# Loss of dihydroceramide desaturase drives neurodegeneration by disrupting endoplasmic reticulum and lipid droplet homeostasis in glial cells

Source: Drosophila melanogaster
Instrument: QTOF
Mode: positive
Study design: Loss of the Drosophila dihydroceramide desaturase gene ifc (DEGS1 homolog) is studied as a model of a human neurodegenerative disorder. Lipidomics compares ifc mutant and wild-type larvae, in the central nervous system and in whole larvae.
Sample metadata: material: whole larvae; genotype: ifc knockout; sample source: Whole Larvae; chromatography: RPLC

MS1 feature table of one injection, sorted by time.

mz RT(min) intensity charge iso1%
772.586 18.82 4.5e3 1 59
109.075 18.83 1.3e3 - -
658.490 18.91 3.6e3 1 56
114.091 18.91 1.5e3 - -
657.486 18.93 7.2e3 - -
636.556 18.94 7.1e3 1 42
81.913 18.95 1.3e3 - -
123.090 19.01 2.0e3 - -
760.585 19.06 3.6e3 1 48
82.913 19.07 1.4e3 - -
109.075 19.10 1.5e3 - -
280.264 19.11 1.3e3 - -
620.559 19.15 1.5e3 - -
605.476 19.19 1.5e3 - -
600.520 19.20 1.8e3 - -
816.647 19.21 3.2e3 1 57
639.658 19.23 1.5e3 - -
653.674 19.24 4.1e3 - -
568.566 19.25 9.5e3 1 37
606.521 19.25 2.4e3 1 35
652.671 19.26 8.8e3 - -
587.548 19.26 6.4e3 1 49
623.620 19.26 2.1e3 - -
624.633 19.27 1.6e3 - -
669.689 19.28 1.6e3 - -
603.522 19.30 1.7e3 - -
438.379 19.30 1.4e3 - -
732.585 19.30 2.0e3 - -
710.629 19.31 3.0e3 - -
647.465 19.34 9.1e3 1 35
711.631 19.34 1.3e3 - -
696.615 19.35 1.8e3 1 50
596.598 19.35 4.5e3 - -
597.601 19.38 1.7e3 - -
162.113 19.40 1.4e3 - -
652.551 19.42 5.2e3 1 48
657.507 19.42 4.3e3 1 54
673.480 19.42 3.3e3 1 45
123.089 19.43 1.8e3 - -
220.935 19.45 1.9e3 - -
